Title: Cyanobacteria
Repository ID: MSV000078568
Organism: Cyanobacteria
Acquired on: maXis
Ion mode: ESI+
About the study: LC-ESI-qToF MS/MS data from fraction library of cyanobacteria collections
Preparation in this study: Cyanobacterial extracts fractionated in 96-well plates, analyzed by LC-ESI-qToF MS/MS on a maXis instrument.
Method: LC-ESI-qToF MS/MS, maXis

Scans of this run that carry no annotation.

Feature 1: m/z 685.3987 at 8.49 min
moz 118.074, height 34; moz 226.944, height 39; moz 234.157, height 34; moz 265.138, height 35; moz 266.978, height 29; moz 299.291, height 29; moz 503.371, height 100; moz 504.372, height 61; moz 505.390, height 32; moz 521.379, height 29; moz 571.419, height 31; moz 591.213, height 28; moz 615.432, height 62; moz 683.431, height 93

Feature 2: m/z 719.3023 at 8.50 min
moz 221.227, height 16; moz 245.114, height 45; moz 246.115, height 16; moz 290.086, height 16; moz 314.272, height 14; moz 351.263, height 14; moz 365.041, height 15; moz 463.197, height 31; moz 464.204, height 15; moz 497.311, height 100; moz 498.315, height 58; moz 525.356, height 14; moz 528.841, height 14; moz 601.446, height 13

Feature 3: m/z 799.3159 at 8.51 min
moz 276.932, height 19; moz 303.064, height 24; moz 313.272, height 28; moz 373.102, height 25; moz 395.123, height 30; moz 396.124, height 30; moz 425.133, height 27; moz 429.173, height 18; moz 519.295, height 72; moz 520.294, height 39; moz 673.352, height 100; moz 674.357, height 65; moz 715.392, height 35; moz 797.449, height 18

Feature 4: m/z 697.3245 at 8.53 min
moz 132.986, height 7; moz 145.099, height 12; moz 147.078, height 8; moz 161.109, height 7; moz 163.108, height 14; moz 169.098, height 14; moz 187.110, height 10; moz 279.159, height 13; moz 280.165, height 11; moz 313.271, height 100; moz 314.274, height 28; moz 517.386, height 96; moz 518.388, height 29; moz 535.396, height 7

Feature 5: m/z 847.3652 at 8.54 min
moz 116.069, height 52; moz 191.108, height 56; moz 239.245, height 54; moz 313.272, height 94; moz 373.201, height 93; moz 467.535, height 52; moz 497.306, height 53; moz 498.300, height 54; moz 591.270, height 53; moz 759.465, height 74; moz 760.452, height 76; moz 801.489, height 64; moz 844.472, height 65; moz 845.498, height 100

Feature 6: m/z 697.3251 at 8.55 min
moz 159.116, height 18; moz 177.126, height 9; moz 191.174, height 9; moz 279.156, height 43; moz 313.272, height 100; moz 314.281, height 23; moz 356.439, height 11; moz 440.177, height 10; moz 451.335, height 12; moz 517.386, height 78; moz 518.393, height 58; moz 519.396, height 13; moz 535.399, height 13; moz 536.398, height 14

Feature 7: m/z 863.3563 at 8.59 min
moz 313.272, height 67; moz 360.096, height 24; moz 466.538, height 30; moz 497.303, height 63; moz 569.324, height 48; moz 623.371, height 21; moz 639.370, height 42; moz 664.409, height 26; moz 665.391, height 21; moz 739.403, height 21; moz 817.471, height 51; moz 818.465, height 33; moz 859.541, height 27; moz 861.490, height 100

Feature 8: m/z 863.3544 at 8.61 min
moz 313.277, height 86; moz 315.106, height 51; moz 371.179, height 39; moz 373.108, height 32; moz 497.304, height 86; moz 665.388, height 40; moz 761.436, height 100; moz 777.441, height 42; moz 817.469, height 74; moz 818.467, height 48; moz 845.509, height 36; moz 860.522, height 36; moz 861.485, height 93; moz 863.366, height 37

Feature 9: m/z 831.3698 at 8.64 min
moz 217.067, height 51; moz 226.946, height 49; moz 265.153, height 55; moz 333.257, height 53; moz 371.240, height 55; moz 424.903, height 47; moz 497.303, height 77; moz 517.288, height 100; moz 541.693, height 64; moz 575.263, height 51; moz 659.393, height 54; moz 699.238, height 51; moz 827.485, height 61; moz 828.490, height 61

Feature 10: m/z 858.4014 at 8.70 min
moz 313.272, height 87; moz 315.105, height 31; moz 369.147, height 33; moz 373.106, height 30; moz 389.184, height 33; moz 497.303, height 37; moz 569.330, height 53; moz 623.373, height 31; moz 624.391, height 36; moz 625.366, height 32; moz 664.411, height 34; moz 665.385, height 100; moz 759.457, height 32; moz 817.465, height 46

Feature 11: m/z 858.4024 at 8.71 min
moz 201.128, height 24; moz 305.245, height 21; moz 313.271, height 87; moz 314.274, height 26; moz 497.306, height 53; moz 498.311, height 20; moz 569.328, height 34; moz 595.362, height 19; moz 653.371, height 18; moz 662.541, height 21; moz 665.384, height 100; moz 817.472, height 34; moz 818.472, height 20; moz 829.503, height 34

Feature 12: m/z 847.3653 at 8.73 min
moz 301.086, height 26; moz 313.272, height 31; moz 377.274, height 29; moz 466.530, height 24; moz 497.304, height 100; moz 498.310, height 27; moz 569.322, height 34; moz 571.340, height 23; moz 623.371, height 36; moz 705.411, height 84; moz 801.473, height 60; moz 802.475, height 68; moz 830.511, height 33; moz 845.500, height 54

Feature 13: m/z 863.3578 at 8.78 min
moz 313.269, height 29; moz 315.102, height 20; moz 373.106, height 17; moz 377.266, height 19; moz 497.302, height 100; moz 498.315, height 25; moz 569.323, height 31; moz 625.353, height 45; moz 705.413, height 60; moz 706.418, height 38; moz 735.424, height 20; moz 759.459, height 17; moz 817.465, height 24; moz 861.492, height 21

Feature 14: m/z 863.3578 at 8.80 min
moz 301.086, height 47; moz 313.271, height 40; moz 329.120, height 38; moz 497.307, height 66; moz 498.308, height 27; moz 569.327, height 29; moz 625.353, height 100; moz 665.382, height 55; moz 705.416, height 49; moz 706.421, height 34; moz 817.467, height 48; moz 829.503, height 33; moz 845.497, height 33; moz 861.496, height 29

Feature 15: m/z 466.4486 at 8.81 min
moz 135.110, height 36; moz 214.166, height 32; moz 227.146, height 33; moz 239.235, height 42; moz 242.286, height 100; moz 256.051, height 33; moz 271.240, height 31; moz 400.343, height 57; moz 445.362, height 47; moz 446.358, height 32; moz 455.788, height 31; moz 462.739, height 33; moz 463.334, height 45; moz 463.784, height 57

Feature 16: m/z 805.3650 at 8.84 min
moz 239.234, height 26; moz 277.177, height 33; moz 313.271, height 53; moz 314.276, height 26; moz 335.181, height 35; moz 497.305, height 59; moz 553.261, height 100; moz 554.268, height 29; moz 589.442, height 27; moz 590.442, height 24; moz 625.450, height 25; moz 647.447, height 24; moz 802.466, height 22; moz 803.485, height 40

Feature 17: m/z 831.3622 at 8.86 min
moz 171.112, height 11; moz 313.279, height 17; moz 314.273, height 12; moz 339.154, height 34; moz 343.143, height 10; moz 357.215, height 18; moz 373.102, height 17; moz 497.308, height 36; moz 537.293, height 28; moz 574.265, height 13; moz 575.280, height 17; moz 827.447, height 12; moz 828.501, height 10; moz 829.505, height 100

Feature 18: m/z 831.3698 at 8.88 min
moz 230.007, height 21; moz 297.188, height 21; moz 313.271, height 23; moz 314.272, height 22; moz 333.162, height 17; moz 339.156, height 28; moz 357.217, height 26; moz 424.182, height 24; moz 431.244, height 17; moz 497.305, height 61; moz 498.302, height 21; moz 573.263, height 22; moz 828.510, height 36; moz 829.507, height 100

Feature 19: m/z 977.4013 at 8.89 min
moz 143.091, height 51; moz 226.943, height 59; moz 302.138, height 54; moz 347.099, height 69; moz 405.128, height 43; moz 483.128, height 46; moz 515.239, height 44; moz 551.837, height 45; moz 659.356, height 100; moz 660.353, height 63; moz 815.525, height 60; moz 829.511, height 64; moz 975.468, height 48; moz 975.516, height 47

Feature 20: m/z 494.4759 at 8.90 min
moz 109.101, height 60; moz 220.937, height 62; moz 242.282, height 100; moz 243.286, height 62; moz 271.320, height 60; moz 322.656, height 63; moz 341.193, height 62; moz 357.169, height 59; moz 359.215, height 68; moz 370.659, height 86; moz 404.232, height 58; moz 425.146, height 63; moz 478.338, height 68; moz 489.281, height 77

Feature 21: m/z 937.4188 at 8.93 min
moz 185.131, height 12; moz 255.210, height 14; moz 265.192, height 12; moz 283.200, height 23; moz 313.272, height 100; moz 314.277, height 22; moz 357.237, height 13; moz 475.328, height 26; moz 613.481, height 61; moz 614.486, height 14; moz 637.375, height 40; moz 638.384, height 15; moz 757.526, height 14; moz 775.528, height 34

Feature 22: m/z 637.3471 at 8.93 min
moz 158.965, height 28; moz 240.246, height 28; moz 251.099, height 28; moz 313.270, height 100; moz 356.326, height 29; moz 359.187, height 34; moz 362.915, height 32; moz 430.899, height 38; moz 457.310, height 43; moz 479.365, height 31; moz 593.434, height 78; moz 594.447, height 35; moz 634.436, height 66; moz 635.457, height 42

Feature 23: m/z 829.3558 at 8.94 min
moz 141.077, height 52; moz 143.086, height 45; moz 228.125, height 56; moz 313.278, height 100; moz 355.185, height 74; moz 497.303, height 86; moz 573.269, height 86; moz 660.395, height 47; moz 701.384, height 58; moz 707.011, height 47; moz 741.412, height 52; moz 750.494, height 46; moz 825.498, height 62; moz 827.495, height 71

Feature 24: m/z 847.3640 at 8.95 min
moz 301.087, height 11; moz 313.270, height 10; moz 315.106, height 10; moz 371.179, height 35; moz 497.306, height 81; moz 498.313, height 15; moz 569.328, height 11; moz 625.350, height 16; moz 643.367, height 12; moz 663.434, height 12; moz 721.410, height 12; moz 761.440, height 13; moz 762.451, height 24; moz 845.501, height 100

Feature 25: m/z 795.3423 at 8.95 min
moz 187.138, height 26; moz 231.166, height 29; moz 243.089, height 23; moz 277.179, height 26; moz 349.197, height 41; moz 469.279, height 100; moz 469.924, height 33; moz 470.275, height 42; moz 567.277, height 90; moz 568.280, height 73; moz 633.432, height 61; moz 715.404, height 26; moz 793.032, height 24; moz 793.560, height 36

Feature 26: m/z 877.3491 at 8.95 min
moz 301.084, height 20; moz 543.292, height 54; moz 544.301, height 34; moz 550.258, height 20; moz 615.310, height 20; moz 749.421, height 50; moz 750.424, height 41; moz 789.447, height 30; moz 831.467, height 100; moz 832.464, height 40; moz 833.471, height 25; moz 859.495, height 25; moz 860.494, height 31; moz 875.535, height 28

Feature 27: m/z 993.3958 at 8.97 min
moz 347.092, height 52; moz 477.160, height 64; moz 659.359, height 47; moz 731.387, height 64; moz 745.403, height 36; moz 825.458, height 34; moz 865.490, height 100; moz 866.486, height 97; moz 867.494, height 50; moz 905.521, height 51; moz 923.533, height 67; moz 947.531, height 92; moz 948.536, height 58; moz 975.576, height 33

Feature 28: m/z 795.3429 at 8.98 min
moz 161.132, height 18; moz 181.095, height 17; moz 277.178, height 33; moz 313.267, height 24; moz 314.273, height 18; moz 349.196, height 57; moz 469.276, height 50; moz 470.287, height 30; moz 567.277, height 100; moz 568.273, height 42; moz 617.416, height 30; moz 633.431, height 23; moz 634.427, height 19; moz 793.560, height 28

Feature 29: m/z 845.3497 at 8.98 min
moz 301.092, height 19; moz 313.271, height 33; moz 314.277, height 21; moz 371.179, height 74; moz 372.182, height 39; moz 373.104, height 25; moz 497.306, height 100; moz 498.309, height 48; moz 589.261, height 40; moz 613.337, height 21; moz 625.356, height 40; moz 626.350, height 29; moz 663.408, height 20; moz 720.432, height 20

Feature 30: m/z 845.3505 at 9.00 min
moz 301.082, height 17; moz 313.271, height 29; moz 371.178, height 33; moz 373.191, height 22; moz 475.331, height 15; moz 497.306, height 100; moz 498.304, height 23; moz 589.255, height 15; moz 590.265, height 16; moz 591.269, height 30; moz 625.350, height 22; moz 721.404, height 31; moz 829.522, height 17; moz 843.496, height 16

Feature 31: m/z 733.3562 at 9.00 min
moz 95.084, height 19; moz 197.133, height 15; moz 223.141, height 14; moz 239.229, height 12; moz 241.159, height 11; moz 313.270, height 100; moz 314.277, height 33; moz 407.393, height 12; moz 426.438, height 14; moz 442.865, height 12; moz 543.362, height 12; moz 571.434, height 23; moz 572.438, height 28; moz 715.473, height 13

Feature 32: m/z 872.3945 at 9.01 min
moz 243.077, height 18; moz 301.083, height 22; moz 315.103, height 27; moz 359.254, height 31; moz 447.201, height 19; moz 543.297, height 25; moz 615.308, height 16; moz 709.384, height 29; moz 749.420, height 26; moz 789.469, height 17; moz 807.481, height 20; moz 831.461, height 100; moz 832.461, height 27; moz 859.486, height 16

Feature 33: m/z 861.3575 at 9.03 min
moz 313.274, height 38; moz 497.308, height 62; moz 543.288, height 94; moz 544.300, height 44; moz 559.287, height 100; moz 569.330, height 36; moz 625.353, height 93; moz 626.357, height 46; moz 737.400, height 33; moz 745.442, height 49; moz 761.443, height 45; moz 829.498, height 35; moz 845.495, height 32; moz 859.524, height 64

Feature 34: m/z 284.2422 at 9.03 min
moz 67.989, height 100; moz 102.091, height 92; moz 148.038, height 69; moz 158.148, height 70; moz 177.162, height 59; moz 205.112, height 74; moz 214.213, height 61; moz 227.215, height 74; moz 259.078, height 62

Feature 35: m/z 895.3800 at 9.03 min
moz 155.087, height 14; moz 223.148, height 10; moz 313.271, height 100; moz 313.359, height 12; moz 314.273, height 24; moz 315.185, height 11; moz 466.541, height 11; moz 475.320, height 11; moz 571.431, height 51; moz 572.439, height 24; moz 685.391, height 13; moz 712.359, height 10; moz 733.487, height 18; moz 893.480, height 18

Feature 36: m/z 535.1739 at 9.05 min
moz 433.196, height 26; moz 434.248, height 25; moz 435.253, height 22; moz 436.262, height 33; moz 447.217, height 56; moz 448.209, height 27; moz 461.231, height 25; moz 464.317, height 23; moz 489.251, height 23; moz 506.230, height 42; moz 507.275, height 100; moz 508.271, height 24; moz 533.249, height 45; moz 533.357, height 24

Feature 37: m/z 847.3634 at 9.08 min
moz 301.081, height 8; moz 313.271, height 8; moz 315.105, height 9; moz 371.180, height 18; moz 372.189, height 9; moz 497.310, height 27; moz 498.313, height 12; moz 499.310, height 8; moz 623.377, height 9; moz 626.354, height 10; moz 799.461, height 29; moz 800.455, height 9; moz 801.473, height 8; moz 845.501, height 100

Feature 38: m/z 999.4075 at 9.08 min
moz 659.363, height 21; moz 660.355, height 26; moz 743.345, height 17; moz 744.339, height 19; moz 825.462, height 30; moz 826.467, height 17; moz 827.470, height 18; moz 907.509, height 20; moz 908.504, height 25; moz 910.503, height 17; moz 994.571, height 64; moz 995.579, height 100; moz 996.585, height 50; moz 997.594, height 18

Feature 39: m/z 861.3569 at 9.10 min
moz 161.104, height 27; moz 181.044, height 22; moz 314.274, height 41; moz 497.307, height 50; moz 543.290, height 41; moz 544.295, height 39; moz 559.283, height 69; moz 560.289, height 21; moz 613.358, height 46; moz 624.372, height 25; moz 629.332, height 23; moz 705.410, height 23; moz 831.536, height 22; moz 859.496, height 100

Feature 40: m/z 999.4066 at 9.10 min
moz 363.083, height 22; moz 515.315, height 19; moz 744.339, height 24; moz 826.448, height 34; moz 828.447, height 18; moz 861.505, height 28; moz 867.505, height 27; moz 908.494, height 22; moz 909.503, height 45; moz 910.512, height 28; moz 976.590, height 20; moz 994.574, height 100; moz 995.579, height 65; moz 996.587, height 59

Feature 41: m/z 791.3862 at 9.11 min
moz 178.975, height 11; moz 203.099, height 11; moz 264.202, height 13; moz 281.187, height 19; moz 313.273, height 100; moz 314.280, height 11; moz 374.242, height 14; moz 387.223, height 15; moz 536.279, height 13; moz 611.461, height 19; moz 629.472, height 18; moz 629.577, height 12; moz 789.468, height 40; moz 789.562, height 19

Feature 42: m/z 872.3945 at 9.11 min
moz 315.105, height 39; moz 357.199, height 26; moz 359.257, height 41; moz 441.170, height 25; moz 481.203, height 28; moz 543.289, height 77; moz 615.310, height 48; moz 629.316, height 31; moz 709.390, height 26; moz 710.396, height 39; moz 751.398, height 100; moz 752.396, height 25; moz 791.431, height 90; moz 792.430, height 31

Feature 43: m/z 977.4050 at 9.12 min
moz 277.173, height 6; moz 313.269, height 11; moz 314.282, height 5; moz 477.163, height 4; moz 497.302, height 7; moz 607.456, height 4; moz 659.364, height 24; moz 660.366, height 8; moz 719.324, height 6; moz 721.338, height 5; moz 815.540, height 7; moz 816.545, height 5; moz 845.487, height 4; moz 975.565, height 100

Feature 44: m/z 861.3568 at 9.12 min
moz 185.037, height 8; moz 301.088, height 7; moz 315.106, height 7; moz 373.108, height 8; moz 497.307, height 13; moz 543.290, height 53; moz 544.298, height 10; moz 557.265, height 13; moz 559.285, height 19; moz 560.292, height 11; moz 569.321, height 8; moz 624.389, height 8; moz 831.518, height 7; moz 859.491, height 100

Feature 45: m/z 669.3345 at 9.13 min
moz 125.101, height 77; moz 150.120, height 75; moz 186.047, height 81; moz 226.953, height 77; moz 270.095, height 84; moz 312.307, height 91; moz 313.272, height 93; moz 329.688, height 86; moz 337.176, height 77; moz 396.257, height 91; moz 398.105, height 96; moz 535.211, height 100; moz 592.326, height 96; moz 635.487, height 91

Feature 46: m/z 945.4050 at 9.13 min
moz 258.066, height 38; moz 313.266, height 47; moz 347.099, height 35; moz 363.084, height 67; moz 547.235, height 28; moz 576.279, height 36; moz 583.291, height 42; moz 631.326, height 100; moz 704.353, height 33; moz 745.381, height 27; moz 774.431, height 39; moz 899.494, height 33; moz 928.566, height 53; moz 943.557, height 31

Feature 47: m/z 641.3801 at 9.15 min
moz 105.033, height 35; moz 129.066, height 35; moz 171.118, height 30; moz 173.125, height 35; moz 199.059, height 36; moz 199.092, height 32; moz 377.284, height 32; moz 439.192, height 33; moz 467.541, height 31; moz 548.378, height 30; moz 637.479, height 34; moz 639.229, height 32; moz 639.279, height 30; moz 639.407, height 100

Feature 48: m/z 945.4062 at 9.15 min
moz 347.093, height 87; moz 361.181, height 55; moz 395.227, height 47; moz 463.140, height 84; moz 535.161, height 72; moz 543.291, height 48; moz 547.232, height 52; moz 631.325, height 100; moz 670.393, height 48; moz 703.350, height 100; moz 731.379, height 83; moz 751.394, height 49; moz 877.498, height 53; moz 900.501, height 53

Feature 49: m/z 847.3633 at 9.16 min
moz 239.238, height 18; moz 313.272, height 17; moz 369.165, height 16; moz 373.105, height 16; moz 373.199, height 27; moz 494.570, height 17; moz 497.310, height 36; moz 498.312, height 23; moz 641.503, height 15; moz 705.422, height 18; moz 759.427, height 18; moz 761.432, height 30; moz 762.441, height 16; moz 845.499, height 100

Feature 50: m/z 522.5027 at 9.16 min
moz 103.050, height 62; moz 173.101, height 57; moz 184.881, height 61; moz 191.138, height 62; moz 219.133, height 55; moz 270.321, height 74; moz 439.196, height 57; moz 476.237, height 58; moz 484.761, height 61; moz 485.286, height 59; moz 503.321, height 68; moz 518.486, height 59; moz 520.285, height 68; moz 520.564, height 100

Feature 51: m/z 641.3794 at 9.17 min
moz 111.042, height 31; moz 185.098, height 35; moz 186.096, height 37; moz 197.971, height 31; moz 213.154, height 42; moz 313.265, height 34; moz 320.169, height 32; moz 404.367, height 37; moz 491.305, height 31; moz 604.915, height 32; moz 607.884, height 37; moz 638.409, height 31; moz 638.867, height 38; moz 639.404, height 100

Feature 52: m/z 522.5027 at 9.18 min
moz 174.074, height 40; moz 178.954, height 41; moz 186.121, height 40; moz 239.124, height 45; moz 270.314, height 100; moz 281.111, height 43; moz 314.268, height 40; moz 335.180, height 40; moz 405.913, height 42; moz 455.265, height 44; moz 464.542, height 46; moz 485.284, height 40; moz 506.249, height 44; moz 520.571, height 61

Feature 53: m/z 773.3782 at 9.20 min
moz 199.143, height 16; moz 226.945, height 17; moz 239.234, height 19; moz 249.148, height 33; moz 265.194, height 28; moz 313.271, height 100; moz 323.178, height 19; moz 497.319, height 18; moz 561.416, height 17; moz 611.462, height 23; moz 613.478, height 44; moz 614.489, height 25; moz 721.508, height 18; moz 771.490, height 72

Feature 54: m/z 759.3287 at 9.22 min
moz 277.187, height 14; moz 285.144, height 26; moz 286.238, height 15; moz 288.924, height 25; moz 313.269, height 32; moz 396.308, height 15; moz 466.539, height 20; moz 497.304, height 100; moz 498.304, height 22; moz 499.313, height 29; moz 503.224, height 16; moz 756.498, height 18; moz 757.447, height 17; moz 757.599, height 16

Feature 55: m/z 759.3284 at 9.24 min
moz 109.028, height 30; moz 211.198, height 20; moz 226.984, height 28; moz 239.231, height 38; moz 285.145, height 49; moz 313.271, height 57; moz 469.268, height 22; moz 497.304, height 100; moz 498.309, height 64; moz 503.221, height 43; moz 673.930, height 21; moz 756.352, height 20; moz 756.475, height 35; moz 757.430, height 35

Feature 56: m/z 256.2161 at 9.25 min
moz 179.137, height 79; moz 222.091, height 100; moz 224.234, height 81; moz 238.260, height 53

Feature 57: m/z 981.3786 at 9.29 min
moz 187.083, height 15; moz 226.958, height 14; moz 430.921, height 17; moz 490.878, height 15; moz 605.264, height 15; moz 657.499, height 16; moz 660.388, height 16; moz 661.366, height 19; moz 679.332, height 38; moz 680.328, height 25; moz 719.494, height 15; moz 977.577, height 100; moz 978.583, height 93; moz 979.585, height 48

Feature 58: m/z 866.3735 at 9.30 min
moz 301.096, height 21; moz 313.271, height 19; moz 497.305, height 46; moz 498.310, height 20; moz 543.290, height 19; moz 545.303, height 40; moz 625.352, height 23; moz 666.389, height 20; moz 831.522, height 47; moz 832.518, height 31; moz 833.526, height 21; moz 862.509, height 100; moz 863.511, height 91; moz 864.513, height 58

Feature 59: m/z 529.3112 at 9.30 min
moz 121.989, height 59; moz 135.108, height 51; moz 149.098, height 90; moz 199.053, height 54; moz 199.171, height 56; moz 248.125, height 59; moz 313.271, height 56; moz 419.702, height 88; moz 456.907, height 59; moz 459.279, height 65; moz 508.446, height 59; moz 520.805, height 100; moz 527.291, height 94; moz 527.367, height 85

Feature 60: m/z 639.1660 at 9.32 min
moz 451.213, height 62; moz 452.217, height 89; moz 465.232, height 100; moz 502.234, height 63; moz 503.240, height 95; moz 508.279, height 78; moz 535.266, height 59; moz 552.264, height 87; moz 553.269, height 82; moz 562.249, height 82; moz 569.315, height 94; moz 579.252, height 85; moz 580.245, height 77; moz 636.466, height 96

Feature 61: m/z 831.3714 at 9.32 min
moz 159.083, height 23; moz 227.179, height 24; moz 235.171, height 23; moz 313.266, height 38; moz 329.128, height 22; moz 357.201, height 34; moz 466.527, height 37; moz 497.306, height 100; moz 498.307, height 28; moz 575.281, height 36; moz 617.324, height 22; moz 701.391, height 24; moz 828.498, height 23; moz 829.499, height 81

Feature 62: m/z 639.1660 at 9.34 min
moz 158.962, height 51; moz 313.263, height 34; moz 407.217, height 33; moz 475.212, height 33; moz 477.353, height 34; moz 503.240, height 67; moz 507.266, height 48; moz 508.278, height 34; moz 535.263, height 47; moz 536.251, height 43; moz 552.267, height 100; moz 553.276, height 49; moz 561.248, height 35; moz 637.409, height 39

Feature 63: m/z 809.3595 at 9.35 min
moz 226.950, height 56; moz 277.174, height 67; moz 295.173, height 50; moz 313.275, height 100; moz 314.275, height 61; moz 373.132, height 54; moz 469.277, height 67; moz 581.288, height 55; moz 610.447, height 58; moz 627.456, height 52; moz 645.476, height 78; moz 791.517, height 50; moz 806.494, height 70; moz 807.526, height 71

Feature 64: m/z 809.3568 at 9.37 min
moz 185.134, height 45; moz 207.113, height 37; moz 209.141, height 36; moz 226.954, height 36; moz 313.275, height 92; moz 363.207, height 87; moz 469.277, height 48; moz 581.293, height 100; moz 582.287, height 40; moz 626.434, height 43; moz 629.451, height 37; moz 805.489, height 61; moz 806.494, height 38; moz 807.516, height 50

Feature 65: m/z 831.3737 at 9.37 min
moz 226.948, height 17; moz 267.176, height 18; moz 313.222, height 19; moz 355.190, height 24; moz 357.197, height 21; moz 466.533, height 37; moz 467.540, height 36; moz 472.238, height 17; moz 497.305, height 100; moz 498.307, height 19; moz 827.485, height 23; moz 828.492, height 31; moz 829.441, height 17; moz 829.507, height 37

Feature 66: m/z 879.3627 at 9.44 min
moz 129.075, height 14; moz 315.106, height 13; moz 403.243, height 18; moz 543.290, height 23; moz 544.303, height 29; moz 671.338, height 77; moz 672.338, height 40; moz 709.386, height 28; moz 710.401, height 13; moz 791.432, height 20; moz 792.431, height 28; moz 876.549, height 16; moz 877.507, height 100; moz 877.554, height 85

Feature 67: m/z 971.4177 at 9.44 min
moz 173.089, height 31; moz 259.070, height 27; moz 313.272, height 34; moz 363.097, height 37; moz 463.139, height 32; moz 659.355, height 100; moz 731.367, height 26; moz 732.369, height 26; moz 745.404, height 27; moz 787.448, height 27; moz 883.506, height 80; moz 884.509, height 32; moz 911.553, height 30; moz 953.593, height 33

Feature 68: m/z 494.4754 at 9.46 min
moz 158.967, height 39; moz 171.099, height 33; moz 226.949, height 39; moz 242.283, height 100; moz 271.312, height 38; moz 320.870, height 38; moz 383.917, height 40; moz 395.714, height 33; moz 405.736, height 39; moz 414.277, height 36; moz 445.242, height 40; moz 491.298, height 36; moz 492.289, height 52; moz 492.447, height 55

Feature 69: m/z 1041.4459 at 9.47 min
moz 205.091, height 69; moz 226.958, height 70; moz 303.234, height 57; moz 313.207, height 58; moz 313.276, height 84; moz 362.922, height 88; moz 394.121, height 53; moz 421.240, height 58; moz 467.527, height 53; moz 534.957, height 67; moz 693.426, height 55; moz 723.330, height 55; moz 955.538, height 100; moz 979.706, height 56

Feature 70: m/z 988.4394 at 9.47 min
moz 173.093, height 8; moz 226.947, height 12; moz 313.272, height 22; moz 314.275, height 15; moz 331.255, height 9; moz 347.102, height 9; moz 411.314, height 9; moz 463.295, height 8; moz 475.152, height 6; moz 659.362, height 17; moz 769.386, height 6; moz 787.404, height 100; moz 788.408, height 47; moz 823.588, height 6

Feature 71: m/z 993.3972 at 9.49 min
moz 313.269, height 11; moz 438.183, height 8; moz 625.350, height 10; moz 659.354, height 13; moz 660.358, height 11; moz 787.406, height 100; moz 788.408, height 45; moz 789.410, height 11; moz 790.420, height 7; moz 907.501, height 12; moz 909.515, height 8; moz 977.567, height 7; moz 989.611, height 7; moz 991.605, height 7

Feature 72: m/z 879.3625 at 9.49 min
moz 315.099, height 35; moz 545.303, height 29; moz 671.336, height 57; moz 672.331, height 28; moz 685.381, height 22; moz 711.401, height 22; moz 751.438, height 24; moz 791.460, height 25; moz 792.470, height 22; moz 815.532, height 24; moz 833.480, height 50; moz 834.484, height 56; moz 835.471, height 25; moz 877.507, height 100

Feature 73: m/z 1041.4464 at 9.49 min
moz 226.948, height 61; moz 393.328, height 44; moz 405.143, height 39; moz 419.270, height 36; moz 883.494, height 41; moz 906.817, height 39; moz 955.577, height 36; moz 956.566, height 45; moz 971.585, height 88; moz 972.620, height 39; moz 979.598, height 37; moz 1023.625, height 100; moz 1025.645, height 44; moz 1026.643, height 66

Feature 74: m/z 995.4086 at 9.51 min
moz 313.276, height 29; moz 363.093, height 39; moz 659.354, height 80; moz 660.377, height 31; moz 677.532, height 29; moz 787.402, height 52; moz 788.401, height 48; moz 789.416, height 47; moz 825.461, height 51; moz 865.496, height 31; moz 907.491, height 100; moz 908.509, height 39; moz 909.504, height 32; moz 993.572, height 49

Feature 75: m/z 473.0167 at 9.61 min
moz 97.036, height 3; moz 116.049, height 7; moz 128.143, height 4; moz 172.113, height 19; moz 173.119, height 6; moz 200.954, height 3; moz 265.961, height 3; moz 268.023, height 6; moz 313.266, height 4; moz 380.697, height 3; moz 447.467, height 3; moz 470.283, height 5; moz 471.102, height 100; moz 471.355, height 5

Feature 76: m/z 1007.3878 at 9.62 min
moz 162.048, height 59; moz 226.952, height 71; moz 313.282, height 51; moz 331.258, height 47; moz 429.262, height 55; moz 463.917, height 55; moz 472.156, height 45; moz 486.901, height 45; moz 661.480, height 51; moz 702.880, height 48; moz 705.340, height 100; moz 706.343, height 67; moz 831.509, height 61; moz 875.614, height 54

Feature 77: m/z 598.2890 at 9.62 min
moz 203.054, height 43; moz 233.168, height 59; moz 298.940, height 42; moz 301.121, height 48; moz 314.346, height 66; moz 315.130, height 49; moz 381.217, height 43; moz 395.783, height 40; moz 554.087, height 40; moz 561.460, height 55; moz 593.920, height 43; moz 595.382, height 100; moz 595.912, height 40; moz 596.386, height 83

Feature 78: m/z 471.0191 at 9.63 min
moz 116.052, height 60; moz 128.143, height 21; moz 135.004, height 18; moz 172.113, height 97; moz 173.113, height 32; moz 209.003, height 18; moz 268.022, height 22; moz 286.033, height 45; moz 288.030, height 25; moz 334.307, height 17; moz 355.287, height 17; moz 467.534, height 49; moz 468.535, height 100; moz 469.288, height 50

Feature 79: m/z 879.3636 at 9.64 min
moz 172.113, height 17; moz 226.951, height 5; moz 286.033, height 8; moz 373.106, height 5; moz 471.103, height 100; moz 472.106, height 21; moz 473.101, height 65; moz 474.104, height 18; moz 475.096, height 6; moz 545.303, height 10; moz 615.310, height 5; moz 751.406, height 8; moz 753.415, height 17; moz 877.549, height 11

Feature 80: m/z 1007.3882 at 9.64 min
moz 160.121, height 34; moz 216.924, height 35; moz 226.951, height 48; moz 313.274, height 26; moz 353.279, height 32; moz 421.310, height 30; moz 429.279, height 27; moz 566.208, height 26; moz 644.503, height 30; moz 705.342, height 100; moz 708.350, height 31; moz 804.842, height 31; moz 1004.589, height 32; moz 1005.519, height 37

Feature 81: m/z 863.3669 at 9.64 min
moz 121.138, height 19; moz 201.165, height 18; moz 226.945, height 23; moz 281.017, height 19; moz 497.317, height 27; moz 559.283, height 18; moz 561.292, height 22; moz 613.351, height 32; moz 693.416, height 21; moz 737.414, height 20; moz 795.529, height 21; moz 859.490, height 81; moz 860.505, height 51; moz 861.507, height 100

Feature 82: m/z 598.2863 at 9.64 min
moz 194.193, height 23; moz 197.124, height 23; moz 257.246, height 26; moz 294.948, height 21; moz 358.772, height 16; moz 429.386, height 17; moz 473.298, height 18; moz 516.920, height 19; moz 587.902, height 23; moz 588.908, height 23; moz 595.307, height 22; moz 595.380, height 100; moz 595.428, height 21; moz 596.385, height 28

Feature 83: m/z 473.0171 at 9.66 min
moz 116.052, height 4; moz 120.063, height 3; moz 128.147, height 6; moz 172.115, height 22; moz 174.111, height 4; moz 203.181, height 3; moz 239.229, height 3; moz 244.064, height 3; moz 268.024, height 4; moz 288.028, height 3; moz 313.272, height 4; moz 326.786, height 3; moz 471.105, height 100; moz 471.263, height 4

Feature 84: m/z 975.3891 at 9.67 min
moz 161.135, height 26; moz 226.955, height 38; moz 267.098, height 22; moz 296.139, height 22; moz 417.240, height 27; moz 659.358, height 76; moz 660.367, height 41; moz 843.471, height 100; moz 844.482, height 45; moz 845.477, height 55; moz 971.593, height 59; moz 972.451, height 24; moz 972.589, height 38; moz 973.607, height 38

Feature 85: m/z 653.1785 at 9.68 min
moz 422.238, height 48; moz 465.228, height 74; moz 492.209, height 49; moz 503.239, height 68; moz 509.278, height 52; moz 521.289, height 41; moz 549.280, height 49; moz 550.289, height 49; moz 553.277, height 69; moz 566.280, height 100; moz 575.269, height 52; moz 576.264, height 50; moz 635.281, height 58; moz 636.275, height 46

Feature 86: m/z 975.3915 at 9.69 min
moz 131.081, height 18; moz 172.118, height 22; moz 226.947, height 26; moz 313.267, height 28; moz 498.920, height 20; moz 659.361, height 62; moz 660.372, height 39; moz 702.861, height 27; moz 843.463, height 85; moz 844.468, height 66; moz 845.467, height 29; moz 971.585, height 29; moz 972.591, height 100; moz 973.656, height 24

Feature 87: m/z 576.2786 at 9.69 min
moz 149.093, height 46; moz 175.134, height 48; moz 273.157, height 50; moz 357.202, height 51; moz 449.894, height 46; moz 542.837, height 59; moz 557.454, height 54; moz 565.403, height 100; moz 565.884, height 59; moz 573.340, height 54; moz 573.446, height 75; moz 573.905, height 47; moz 574.395, height 65; moz 574.447, height 76

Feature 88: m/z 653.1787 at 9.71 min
moz 313.266, height 39; moz 421.242, height 32; moz 422.247, height 47; moz 465.222, height 49; moz 493.219, height 31; moz 503.242, height 100; moz 506.258, height 27; moz 549.281, height 81; moz 551.271, height 33; moz 566.285, height 72; moz 567.287, height 46; moz 575.258, height 39; moz 593.270, height 33; moz 635.285, height 54

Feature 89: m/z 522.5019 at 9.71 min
moz 133.085, height 66; moz 184.884, height 66; moz 235.211, height 69; moz 266.152, height 89; moz 268.270, height 64; moz 271.008, height 62; moz 283.253, height 64; moz 298.355, height 61; moz 388.842, height 62; moz 443.284, height 61; moz 485.799, height 83; moz 506.187, height 62; moz 507.293, height 61; moz 520.592, height 100

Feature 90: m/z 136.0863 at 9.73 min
moz 50.080, height 15; moz 106.064, height 23; moz 107.073, height 34; moz 120.081, height 28; moz 121.086, height 100; moz 122.092, height 18; moz 125.081, height 14; moz 134.068, height 14; moz 134.097, height 18; moz 134.129, height 18

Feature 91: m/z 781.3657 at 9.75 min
moz 226.949, height 51; moz 241.067, height 54; moz 301.090, height 70; moz 373.104, height 52; moz 466.539, height 53; moz 469.268, height 92; moz 555.315, height 53; moz 616.498, height 41; moz 646.500, height 42; moz 686.533, height 40; moz 693.414, height 100; moz 694.428, height 74; moz 779.374, height 42; moz 779.488, height 73
